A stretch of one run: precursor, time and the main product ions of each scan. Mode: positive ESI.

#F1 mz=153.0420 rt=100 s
78.9988 | 64
84.9585 | 65
88.9511 | 67
100.9932 | 52
106.9948 | 65
110.0358 | 174
118.9170 | 64
120.0201 | 62
124.9998 | 57
125.0585 | 51
126.9971 | 51
131.0011 | 62
133.0052 | 52
133.9516 | 75
134.9424 | 47
134.9767 | 47
135.9449 | 54
136.0126 | 264
136.9310 | 70
140.0077 | 65
146.9987 | 49
153.0415 | 999

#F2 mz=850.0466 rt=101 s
164.9559 | 47
216.9579 | 50
232.9206 | 57
236.9625 | 44
246.9184 | 113
265.0797 | 42
307.0625 | 69
339.9368 | 44
398.4019 | 44
411.9384 | 53
463.0038 | 43
467.3012 | 51
553.8198 | 41
570.7717 | 83
655.9789 | 48
663.0947 | 58
675.9772 | 106
677.9510 | 45
807.9091 | 50
808.0037 | 999
809.0038 | 304
850.0540 | 313

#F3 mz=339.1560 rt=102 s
130.9978 | 123
136.9266 | 164
158.0583 | 98
160.0785 | 999
161.0883 | 149
164.9106 | 175
166.0866 | 89
174.0757 | 230
175.1475 | 109
183.0635 | 92
248.9548 | 129
258.9700 | 95
265.2169 | 103
274.0679 | 92
278.0370 | 121
284.9426 | 115
314.9841 | 95
322.1188 | 115
323.1265 | 92
328.8914 | 132
337.1046 | 373
339.1562 | 212

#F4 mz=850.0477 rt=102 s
115.0356 | 37
175.0233 | 29
210.9199 | 59
229.9247 | 57
243.9416 | 35
245.9380 | 59
251.1589 | 38
266.9298 | 61
308.0636 | 32
321.9291 | 37
347.9959 | 31
359.9483 | 32
396.8701 | 30
650.4455 | 39
650.8864 | 38
657.0225 | 42
675.9663 | 63
682.7562 | 34
808.0013 | 999
808.9992 | 276
810.0040 | 57
850.0447 | 288

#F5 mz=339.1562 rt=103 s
81.0691 | 81
118.9239 | 136
134.8922 | 60
143.8550 | 58
145.0615 | 108
156.0031 | 78
158.8996 | 55
160.0748 | 999
177.1245 | 51
180.9107 | 74
188.1061 | 74
191.9485 | 53
197.0208 | 115
225.0224 | 78
225.1139 | 104
248.9860 | 62
258.9832 | 65
279.1905 | 85
296.2067 | 74
305.1216 | 51
322.1350 | 55
337.1099 | 233

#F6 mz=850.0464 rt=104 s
161.0300 | 45
164.9585 | 74
181.9580 | 50
212.9113 | 48
227.9246 | 90
228.9168 | 59
245.9380 | 83
251.9168 | 45
274.9329 | 41
299.9203 | 59
452.9303 | 55
492.9546 | 53
501.8223 | 44
523.9509 | 46
543.9397 | 46
583.9789 | 58
675.9858 | 100
808.0007 | 999
809.0103 | 189
809.0709 | 53
810.0232 | 41
850.0473 | 242

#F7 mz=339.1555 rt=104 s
126.0229 | 145
129.0516 | 125
160.0766 | 999
161.0778 | 407
167.0178 | 201
172.9533 | 141
173.0212 | 133
176.9252 | 129
178.9695 | 145
179.9913 | 153
199.0107 | 181
208.0819 | 145
209.0795 | 133
235.1559 | 133
235.8982 | 129
245.0125 | 137
267.0760 | 141
291.0552 | 137
303.1428 | 149
311.1557 | 145
337.1023 | 262
339.1557 | 278

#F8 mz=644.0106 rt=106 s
153.0449 | 79
174.8790 | 70
203.0505 | 96
256.0385 | 51
264.9109 | 86
297.0115 | 70
304.9953 | 142
321.9720 | 65
359.2496 | 61
361.3512 | 89
383.9330 | 72
395.0483 | 89
403.0479 | 51
427.0324 | 91
438.8617 | 100
488.8480 | 63
540.0928 | 98
546.9426 | 54
556.8315 | 58
567.8329 | 82
572.9510 | 86
644.0093 | 999

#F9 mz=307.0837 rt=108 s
76.0409 | 126
84.0461 | 486
92.0172 | 273
119.0264 | 115
130.0511 | 999
131.0480 | 139
131.9877 | 115
174.1589 | 112
175.0336 | 112
177.0351 | 295
185.0424 | 194
191.0201 | 109
208.9967 | 109
211.0179 | 158
235.0201 | 276
243.0415 | 123
243.9375 | 120
261.0616 | 161
267.0535 | 393
269.9596 | 156
276.0728 | 112
305.2423 | 106

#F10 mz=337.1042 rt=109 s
115.0437 | 110
132.9855 | 141
147.1169 | 188
152.9243 | 106
171.0870 | 74
189.0813 | 133
198.9025 | 94
201.8638 | 153
203.0829 | 125
204.9339 | 118
209.9430 | 196
210.9876 | 125
217.0068 | 157
218.8651 | 110
218.9381 | 118
232.9482 | 168
244.9463 | 114
268.9795 | 133
279.1292 | 129
307.0837 | 98
335.0028 | 125
337.1067 | 999

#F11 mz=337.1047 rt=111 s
120.9676 | 154
130.9888 | 165
136.9309 | 186
153.0738 | 143
162.0194 | 132
169.9256 | 93
170.9779 | 100
184.0749 | 129
185.0627 | 125
196.9241 | 158
199.0971 | 118
203.9296 | 175
207.8398 | 125
255.9839 | 140
258.8708 | 100
261.9822 | 132
263.9944 | 90
271.0089 | 104
289.9171 | 115
293.9664 | 150
333.1658 | 90
337.1057 | 999

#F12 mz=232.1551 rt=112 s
85.0054 | 131
85.0271 | 430
144.9611 | 283
146.0307 | 143
153.9538 | 118
157.9854 | 115
161.9608 | 184
162.0075 | 121
162.9688 | 221
173.0808 | 470
174.0875 | 125
176.9783 | 246
180.0254 | 109
183.0008 | 103
185.1409 | 100
190.9690 | 128
192.9571 | 128
195.9179 | 103
203.9431 | 106
213.9932 | 125
223.1195 | 162
232.1533 | 999

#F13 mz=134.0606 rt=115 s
83.0106 | 64
88.9514 | 73
91.0218 | 101
97.0300 | 176
105.0342 | 64
134.0608 | 999

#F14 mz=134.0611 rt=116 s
77.0396 | 41
78.9987 | 103
90.9530 | 64
97.0072 | 64
104.0490 | 73
106.0632 | 45
108.0418 | 60
116.0512 | 47
117.0412 | 56
121.9971 | 96
128.9859 | 58
134.0619 | 999

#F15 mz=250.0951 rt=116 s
87.0485 | 138
129.0223 | 102
134.9810 | 64
136.0607 | 999
136.9235 | 67
137.0684 | 85
148.0239 | 180
158.9267 | 131
160.0803 | 332
174.0973 | 85
187.0089 | 124
189.0072 | 145
197.0096 | 88
205.0034 | 67
205.9747 | 99
207.0218 | 78
212.9823 | 92
220.9506 | 109
221.9953 | 92
223.0364 | 102
250.0919 | 653

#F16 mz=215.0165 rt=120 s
84.9612 | 62
105.0333 | 53
106.0694 | 132
125.0960 | 46
125.9875 | 62
131.0487 | 67
132.0457 | 58
134.0621 | 999
140.0749 | 41
146.9967 | 56
149.0362 | 48
172.9546 | 70
174.9964 | 51
176.0238 | 74
179.0509 | 42
198.0441 | 37
201.0359 | 62
202.9945 | 79
205.0408 | 44
211.0135 | 176

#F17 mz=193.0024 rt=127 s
84.9607 | 754
88.9538 | 101
100.9915 | 280
105.9611 | 93
130.9650 | 101
135.1167 | 80
136.0495 | 104
146.9304 | 99
147.0003 | 232
147.0798 | 109
154.9399 | 93
164.9446 | 85
164.9814 | 141
165.0128 | 216
170.9629 | 96
174.9943 | 999
181.9502 | 80
182.9658 | 136
182.9983 | 83
183.0163 | 107
187.0327 | 99
192.9994 | 807

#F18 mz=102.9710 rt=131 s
84.9607 | 999
97.0270 | 42
100.0280 | 63
102.9700 | 124

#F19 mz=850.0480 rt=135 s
200.9519 | 36
228.9074 | 35
236.9588 | 67
245.9341 | 81
246.9312 | 52
247.9274 | 38
299.9317 | 48
337.9415 | 35
340.9398 | 36
451.9556 | 44
496.7766 | 35
563.9711 | 59
623.8765 | 36
641.8116 | 39
643.4780 | 35
691.8651 | 48
730.7881 | 48
768.2313 | 35
807.9986 | 999
809.0036 | 291
810.0345 | 38
850.0530 | 123

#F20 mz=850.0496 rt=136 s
227.9258 | 43
238.9607 | 42
245.9352 | 63
250.9082 | 49
257.9460 | 38
270.9212 | 36
324.9350 | 32
347.9972 | 39
391.9375 | 32
471.9760 | 32
488.7808 | 43
563.9599 | 47
579.8784 | 35
636.7831 | 34
653.2445 | 34
655.9706 | 44
660.2421 | 34
663.7132 | 40
675.9724 | 43
808.0023 | 999
808.9977 | 168
850.0462 | 188

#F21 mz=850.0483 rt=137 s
167.9344 | 35
227.9296 | 46
236.9576 | 34
245.9478 | 30
247.9353 | 29
248.9157 | 36
249.8956 | 36
252.9486 | 42
319.9296 | 68
362.9268 | 35
451.9579 | 32
543.9579 | 60
563.9603 | 71
640.9058 | 34
675.9769 | 43
677.9908 | 30
695.8000 | 30
807.9240 | 43
807.9977 | 999
809.0114 | 168
810.3635 | 38
850.0453 | 313

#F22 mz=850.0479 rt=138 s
177.9874 | 32
195.9650 | 34
211.9680 | 51
227.0819 | 32
227.9276 | 35
245.9401 | 90
253.9544 | 38
254.9675 | 36
328.9661 | 47
339.9337 | 43
360.9300 | 36
523.9529 | 45
563.9691 | 75
583.9752 | 54
655.9952 | 49
656.8004 | 36
677.0091 | 33
702.6675 | 36
705.7811 | 41
808.0025 | 999
808.9973 | 130
850.0461 | 134

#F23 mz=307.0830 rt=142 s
84.0453 | 409
130.0522 | 999
135.9961 | 145
144.0463 | 163
162.1438 | 145
163.0195 | 145
165.0096 | 145
174.9940 | 172
177.0329 | 585
179.0447 | 172
207.0530 | 233
224.0542 | 229
231.0359 | 269
237.0296 | 224
243.0498 | 277
254.9792 | 167
255.0422 | 198
257.0735 | 216
258.8754 | 290
267.0558 | 405
268.9957 | 224
305.2528 | 145

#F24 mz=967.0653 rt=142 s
113.0205 | 96
115.0348 | 77
230.9141 | 88
242.1054 | 118
246.9143 | 159
319.9532 | 112
323.1245 | 115
438.9746 | 93
455.9648 | 90
494.2162 | 77
563.9704 | 99
648.8986 | 88
654.2327 | 82
678.6461 | 82
737.2464 | 79
768.8275 | 107
805.7318 | 93
811.1936 | 118
922.0109 | 999
922.8361 | 118
923.0142 | 156
949.9851 | 79

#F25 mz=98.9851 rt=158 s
80.9738 | 103
98.9850 | 999

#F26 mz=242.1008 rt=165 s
123.9559 | 99
125.0594 | 60
162.9354 | 80
163.1152 | 87
165.0086 | 82
168.0580 | 116
168.9749 | 101
169.9079 | 51
172.9631 | 111
173.0482 | 84
187.0099 | 75
188.9285 | 82
200.9859 | 77
213.9860 | 60
228.9759 | 82
242.0991 | 999

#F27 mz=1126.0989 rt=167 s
144.0817 | 70
146.0587 | 82
159.1004 | 22
188.0710 | 999
189.0770 | 47
205.0985 | 610
206.1020 | 64
256.9631 | 22
321.9254 | 35
678.9713 | 21
922.0145 | 311
923.0144 | 77

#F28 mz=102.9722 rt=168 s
78.9769 | 78
79.0193 | 454
84.9604 | 186
85.0608 | 50
88.0243 | 999
97.0305 | 334

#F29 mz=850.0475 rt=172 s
188.0724 | 194
205.0990 | 182
227.0826 | 200
227.9197 | 85
245.9396 | 126
249.0662 | 113
264.7960 | 63
265.0771 | 86
268.9151 | 63
399.8790 | 83
411.9313 | 61
431.9389 | 79
447.1315 | 83
583.9689 | 68
587.0402 | 88
657.9945 | 63
676.9927 | 86
695.0204 | 104
768.1300 | 76
808.0029 | 999
809.0021 | 281
850.0471 | 164

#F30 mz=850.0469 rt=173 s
116.0523 | 58
154.9952 | 54
164.9596 | 51
188.0717 | 271
221.9484 | 57
227.9273 | 124
228.9126 | 71
233.9751 | 51
275.9594 | 51
299.9300 | 75
310.0321 | 51
447.1335 | 100
464.0197 | 52
473.9711 | 50
502.5787 | 62
543.9608 | 50
576.4535 | 55
675.9752 | 55
677.0126 | 57
807.9971 | 999
809.0054 | 232
850.0460 | 179

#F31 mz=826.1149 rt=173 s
144.0830 | 21
146.0616 | 93
159.0974 | 20
170.0575 | 28
188.0335 | 22
188.0729 | 272
189.0771 | 95
205.0977 | 466
206.0985 | 29
212.9182 | 27
226.9066 | 20
227.0756 | 30
290.9251 | 36
413.9827 | 38
439.0052 | 43
540.0123 | 34
621.9441 | 21
622.0273 | 999
623.0344 | 171

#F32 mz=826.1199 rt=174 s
118.0642 | 54
144.0798 | 34
146.0584 | 81
159.0911 | 36
164.9612 | 34
176.9613 | 24
188.0716 | 330
189.0730 | 43
205.0973 | 246
206.0990 | 45
223.9419 | 25
244.9247 | 27
245.9362 | 29
246.9194 | 39
274.9272 | 23
340.9925 | 24
351.9608 | 42
476.0232 | 27
540.0010 | 76
622.0297 | 999
623.0289 | 211
624.0237 | 62

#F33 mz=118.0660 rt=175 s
89.0413 | 8
91.0556 | 13
118.0658 | 999

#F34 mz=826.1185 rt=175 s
144.0805 | 23
146.0623 | 74
188.0715 | 332
205.0988 | 354
206.1008 | 31
227.0790 | 54
229.9150 | 23
246.9202 | 23
289.9449 | 25
291.9395 | 24
331.9474 | 22
393.9775 | 32
415.9731 | 30
416.9724 | 21
455.9876 | 27
475.9949 | 28
520.0058 | 21
540.0135 | 33
541.0172 | 26
622.0276 | 999
623.0312 | 151
624.0404 | 22

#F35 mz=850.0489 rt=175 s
172.0054 | 74
188.0696 | 360
203.9968 | 74
205.1008 | 310
206.1058 | 86
210.0270 | 78
227.9294 | 74
229.0283 | 68
232.9251 | 74
234.9700 | 72
261.9586 | 80
314.9026 | 82
341.0270 | 192
444.7129 | 88
447.1312 | 94
546.0947 | 98
563.9710 | 84
675.9713 | 116
683.0591 | 112
693.9729 | 78
807.9979 | 999
809.0007 | 172

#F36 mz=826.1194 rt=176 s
142.0672 | 21
146.0600 | 105
188.0720 | 304
189.0791 | 52
190.0729 | 21
205.0975 | 363
206.1023 | 57
229.9222 | 25
243.0505 | 26
248.9132 | 24
267.9420 | 23
274.9294 | 32
393.9733 | 22
413.9740 | 25
415.9677 | 46
475.9958 | 28
477.9875 | 24
540.0070 | 35
558.0073 | 44
622.0276 | 999
623.0297 | 104
624.0284 | 24

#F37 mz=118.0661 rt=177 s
91.0554 | 38
115.0560 | 39
118.0659 | 999

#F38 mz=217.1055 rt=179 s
84.9602 | 95
100.9875 | 63
101.0252 | 37
101.0621 | 37
117.9893 | 26
128.9883 | 136
142.0154 | 48
149.0148 | 31
151.0153 | 46
153.1387 | 44
154.9346 | 33
158.9967 | 37
161.9905 | 46
168.9263 | 27
170.1101 | 78
174.9879 | 48
191.1263 | 52
193.0035 | 79
193.1258 | 45
200.0693 | 60
203.0263 | 30
217.1044 | 999

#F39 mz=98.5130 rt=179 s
87.0048 | 882
96.0141 | 999

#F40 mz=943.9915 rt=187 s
125.0700 | 86
208.1420 | 103
227.0945 | 71
283.1179 | 106
309.0806 | 74
426.7910 | 74
502.9980 | 94
531.0455 | 71
559.2394 | 108
565.6727 | 80
607.4881 | 91
627.9989 | 80
665.4767 | 120
669.1439 | 74
676.9476 | 111
680.0003 | 77
680.3216 | 80
713.3629 | 94
718.4987 | 117
770.7472 | 83
851.8679 | 83
943.9976 | 999

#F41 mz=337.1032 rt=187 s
86.0616 | 181
86.0887 | 161
99.9889 | 68
117.9708 | 104
120.0809 | 319
123.0466 | 71
126.9709 | 110
127.1121 | 99
162.0574 | 158
169.1007 | 104
178.0614 | 90
181.0819 | 76
185.9015 | 87
189.0879 | 999
217.9836 | 102
233.1289 | 99
239.0212 | 124
240.0902 | 99
241.0710 | 71
265.0156 | 76
295.1248 | 79
337.1048 | 776

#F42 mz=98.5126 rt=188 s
87.0072 | 999
87.5075 | 693
96.0105 | 612

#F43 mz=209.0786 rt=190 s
125.9853 | 72
128.9832 | 81
139.0907 | 66
141.0336 | 69
149.0259 | 165
149.0590 | 75
149.0978 | 63
151.0837 | 78
162.0077 | 132
164.9986 | 114
167.9979 | 108
168.9743 | 90
182.1048 | 129
184.9688 | 78
184.9880 | 123
185.1177 | 117
185.9772 | 75
190.0549 | 159
192.0531 | 108
203.0218 | 72
205.0479 | 108
209.0793 | 999

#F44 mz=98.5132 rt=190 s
80.9734 | 183
87.0051 | 999

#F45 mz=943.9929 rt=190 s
209.1282 | 100
298.1458 | 110
306.2357 | 100
359.8966 | 114
491.9663 | 117
494.9478 | 114
510.9011 | 110
517.0007 | 114
542.0273 | 100
575.4982 | 158
600.8720 | 124
655.1357 | 124
687.6041 | 110
703.5142 | 134
712.0649 | 107
723.9918 | 121
740.0336 | 131
742.3130 | 107
751.6550 | 100
762.1176 | 117
859.6540 | 117
943.9886 | 999

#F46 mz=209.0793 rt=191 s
82.0265 | 80
84.9639 | 69
118.9568 | 62
120.9796 | 112
125.9905 | 56
131.0065 | 54
132.0484 | 91
133.1041 | 65
147.0406 | 87
147.0909 | 74
148.0736 | 78
149.0234 | 71
149.0619 | 91
149.9093 | 56
163.0538 | 69
163.1340 | 112
166.9529 | 67
180.0679 | 78
190.0674 | 65
191.0688 | 67
203.0048 | 103
209.0798 | 999

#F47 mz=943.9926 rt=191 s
200.8978 | 101
201.0599 | 135
244.0428 | 128
253.1440 | 149
279.1895 | 104
326.7703 | 142
393.3968 | 104
446.8014 | 111
491.1806 | 128
497.7492 | 121
524.2171 | 111
528.4072 | 121
577.7028 | 132
596.8271 | 156
625.8429 | 121
636.5611 | 160
696.7617 | 97
707.9520 | 104
754.9565 | 139
796.0012 | 108
810.3686 | 104
943.9887 | 999

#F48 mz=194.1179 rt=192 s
84.9605 | 248
98.0686 | 102
108.0540 | 87
110.0596 | 124
121.0771 | 171
128.9882 | 175
129.0147 | 131
135.0458 | 266
136.9202 | 91
138.0628 | 124
143.9769 | 153
145.0532 | 120
147.0271 | 153
155.0405 | 95
161.0416 | 168
165.0205 | 128
170.9642 | 91
176.0148 | 139
177.1113 | 128
178.0181 | 193
183.0099 | 91
194.1167 | 999

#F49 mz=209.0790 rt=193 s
80.0566 | 97
84.9623 | 131
99.0213 | 131
138.9451 | 88
146.0615 | 108
148.0787 | 85
150.9828 | 102
155.0032 | 91
157.0151 | 74
163.0086 | 150
164.0704 | 97
167.0677 | 179
169.0159 | 68
169.1071 | 68
176.1306 | 142
180.0627 | 85
181.9229 | 99
185.0113 | 97
188.0249 | 99
194.1226 | 34
209.0814 | 999

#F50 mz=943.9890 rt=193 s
181.0821 | 161
254.9901 | 177
268.0592 | 141
297.0418 | 141
382.7551 | 187
383.0901 | 187
397.9459 | 156
451.0873 | 182
476.9010 | 141
480.9530 | 187
503.4655 | 146
516.9009 | 187
572.3403 | 141
596.9831 | 227
624.8260 | 151
707.5349 | 207
744.9331 | 202
756.9841 | 146
763.0402 | 212
853.9529 | 161
922.0066 | 202
943.9824 | 999

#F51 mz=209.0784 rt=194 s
82.9409 | 58
88.9914 | 113
97.0257 | 93
97.9911 | 38
124.0386 | 62
131.0103 | 62
143.9942 | 69
167.0396 | 73
184.9917 | 49
189.0967 | 93
191.0250 | 69
191.0691 | 66
191.1129 | 91
192.0938 | 58
192.9300 | 62
197.0413 | 153
202.9974 | 73
207.0526 | 66
209.0789 | 999

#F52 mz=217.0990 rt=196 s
84.9614 | 119
86.9765 | 33
118.0629 | 29
121.0351 | 42
128.9842 | 94
143.0742 | 33
143.8349 | 30
144.0818 | 999
145.0838 | 94
146.0536 | 33
154.0713 | 29
174.9931 | 65
175.9935 | 38
176.9998 | 31
179.9506 | 30
182.0120 | 32
193.0037 | 59
195.0467 | 33
196.0556 | 28
207.0528 | 33
214.0383 | 29
217.0996 | 457

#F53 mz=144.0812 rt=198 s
83.0461 | 82
84.9624 | 203
94.0089 | 32
98.9885 | 39
99.0753 | 71
103.0575 | 75
103.9602 | 48
108.0358 | 84
112.0316 | 62
112.9554 | 66
112.9929 | 100
115.0411 | 87
116.0328 | 100
117.0559 | 75
121.9695 | 176
126.0544 | 48
144.0818 | 999

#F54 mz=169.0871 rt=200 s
81.0683 | 190
84.9605 | 113
93.0158 | 106
100.0749 | 97
106.9450 | 126
109.0668 | 999
111.0457 | 110
111.9855 | 106
115.0071 | 64
123.0849 | 332
124.0848 | 135
126.9498 | 100
127.9666 | 77
128.9878 | 239
132.0417 | 151
142.0940 | 135
147.0015 | 132
151.0983 | 103
153.9928 | 135
169.0858 | 309

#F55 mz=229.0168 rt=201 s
92.8705 | 55
101.9635 | 50
117.0692 | 55
118.9430 | 48
128.9525 | 50
131.0752 | 51
149.0619 | 999
150.0630 | 204
161.9565 | 48
163.9447 | 71
169.0458 | 55
181.9516 | 183
186.1139 | 60
186.9568 | 104
188.9931 | 51
195.9695 | 54
204.0656 | 51
204.9673 | 137
206.9193 | 62
211.1573 | 54
212.0412 | 48
229.0147 | 177

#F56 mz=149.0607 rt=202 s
121.9740 | 84
122.0190 | 89
130.0075 | 47
130.0841 | 74
143.0470 | 116
149.0605 | 999

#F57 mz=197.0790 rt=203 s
83.0104 | 48
111.0425 | 153
123.0414 | 272
123.0643 | 63
131.9530 | 127
133.9634 | 86
134.0063 | 134
139.0386 | 97
145.0546 | 123
153.0207 | 112
154.0255 | 149
156.9655 | 138
162.0538 | 153
173.0094 | 101
179.0675 | 265
181.0418 | 101
197.0802 | 999

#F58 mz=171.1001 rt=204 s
83.0870 | 56
84.9591 | 130
88.9543 | 33
97.0683 | 46
112.0284 | 26
116.0487 | 43
123.0115 | 29
126.0105 | 38
130.9319 | 36
132.9494 | 54
138.0574 | 51
143.9937 | 38
146.0587 | 31
146.9931 | 61
147.0176 | 60
148.0208 | 37
149.0513 | 46
150.0129 | 45
153.0948 | 128
160.0574 | 54
164.9946 | 57
171.0983 | 999

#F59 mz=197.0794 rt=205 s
83.0108 | 392
111.0185 | 135
113.9656 | 206
119.0183 | 106
119.0805 | 74
121.0316 | 106
123.0403 | 305
124.1117 | 151
125.0230 | 90
127.0381 | 125
145.0526 | 116
152.9608 | 103
153.0165 | 71
157.9854 | 90
169.0895 | 112
173.0436 | 154
174.9951 | 80
176.9706 | 141
181.0401 | 112
192.0373 | 141
193.0207 | 132
197.0794 | 999

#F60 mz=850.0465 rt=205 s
106.0136 | 46
155.9781 | 71
160.9682 | 46
227.9287 | 57
236.9636 | 46
245.9368 | 57
258.9064 | 46
274.1027 | 55
465.8065 | 47
471.9881 | 50
491.0809 | 58
491.9428 | 67
532.0529 | 47
554.1168 | 51
675.9866 | 88
782.0098 | 60
807.6942 | 53
807.9985 | 999
809.0144 | 185
824.9645 | 55
827.2095 | 81
850.0364 | 216

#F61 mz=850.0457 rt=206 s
151.0836 | 34
153.0044 | 35
173.0570 | 39
210.9245 | 35
245.9385 | 66
305.1000 | 36
319.9315 | 73
355.9528 | 35
440.9956 | 47
488.4110 | 39
543.9794 | 58
578.9710 | 35
588.9588 | 37
660.4974 | 36
675.9813 | 116
690.8660 | 39
704.1917 | 35
796.0185 | 52
806.6797 | 35
807.9992 | 999
808.9937 | 198
810.0154 | 82

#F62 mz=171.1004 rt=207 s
109.0624 | 53
110.9751 | 66
111.0758 | 54
112.0187 | 48
115.0443 | 54
115.0760 | 102
119.0192 | 59
120.0497 | 51
125.0335 | 79
125.9870 | 47
128.0663 | 64
128.9629 | 50
130.0111 | 59
131.0783 | 50
132.0022 | 59
135.9897 | 57
144.0030 | 47
146.9975 | 107
148.0271 | 51
150.0150 | 75
153.0911 | 61
171.0993 | 999

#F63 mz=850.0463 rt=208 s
175.9882 | 50
199.0773 | 37
227.9308 | 45
228.9110 | 112
230.9252 | 46
245.9351 | 52
247.9314 | 55
263.1255 | 46
309.0424 | 37
319.9382 | 59
324.9322 | 39
329.1708 | 43
366.0940 | 42
411.9495 | 49
472.9355 | 40
622.0387 | 41
675.9718 | 74
694.9948 | 52
807.9971 | 999
809.0045 | 163
846.7905 | 41
850.0412 | 110

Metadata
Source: Mus musculus
Acquired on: maXis 4G
Preparation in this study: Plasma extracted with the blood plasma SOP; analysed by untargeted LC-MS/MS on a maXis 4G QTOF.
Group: specific-pathogen-free mouse
Data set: Nobel twin study blood plasma
MassIVE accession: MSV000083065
